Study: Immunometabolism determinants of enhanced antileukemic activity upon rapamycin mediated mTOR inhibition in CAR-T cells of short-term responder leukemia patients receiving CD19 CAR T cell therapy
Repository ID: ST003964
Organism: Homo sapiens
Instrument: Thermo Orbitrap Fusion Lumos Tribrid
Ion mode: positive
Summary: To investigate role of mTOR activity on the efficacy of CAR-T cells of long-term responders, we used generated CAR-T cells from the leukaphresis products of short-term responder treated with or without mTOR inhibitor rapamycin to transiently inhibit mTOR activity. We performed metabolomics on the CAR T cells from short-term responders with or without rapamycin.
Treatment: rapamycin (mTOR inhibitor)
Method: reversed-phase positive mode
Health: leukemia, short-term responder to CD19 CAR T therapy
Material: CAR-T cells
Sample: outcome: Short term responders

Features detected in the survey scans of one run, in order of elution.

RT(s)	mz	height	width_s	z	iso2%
69	526.1732	1.1e6	4	-	-
69	198.0972	1.1e6	6	-	-
69	163.9778	1.1e6	5	-	-
69	370.1640	9.5e5	3	-	-
69	280.9954	8.3e5	6	-	-
69	523.0476	8.0e5	3	-	-
69	220.0817	7.1e5	4	-	-
69	636.1887	6.9e5	3	-	-
69	303.9481	6.2e5	4	-	-
69	224.9391	5.4e5	5	-	-
69	350.0018	5.4e5	4	-	-
69	328.0547	5.3e5	3	-	-
69	420.0153	4.5e5	3	-	-
69	156.0267	4.4e5	4	-	-
69	444.1537	4.4e5	4	-	-
69	259.0593	4.2e5	3	-	-
69	115.0865	3.5e5	4	-	-
69	196.9439	3.2e5	4	-	-
69	139.5310	3.2e5	4	-	-
69	154.0473	2.9e5	5	-	-
70	156.0420	1.5e6	5	-	-
70	523.1043	1.4e6	3	-	-
70	222.0294	1.4e6	5	-	-
70	273.0751	1.2e6	3	-	-
70	331.0698	1.2e6	4	-	-
70	198.0525	8.9e5	4	-	-
70	353.0520	6.2e5	7	-	-
70	648.1181	6.2e5	2	-	-
70	110.0086	5.6e5	6	-	-
70	131.0339	5.4e5	4	-	-
70	344.0320	4.6e5	3	-	-
70	270.9927	4.5e5	3	-	-
70	186.0163	4.4e5	4	-	-
70	110.0271	4.0e5	4	-	-
70	198.0849	3.6e5	4	-	-
70	220.9677	3.4e5	4	-	-
70	265.0232	3.1e5	3	-	-
70	143.9591	3.0e5	4	-	-
70	176.1030	1.8e6	4	-	-
70	378.1157	1.3e6	5	1	-
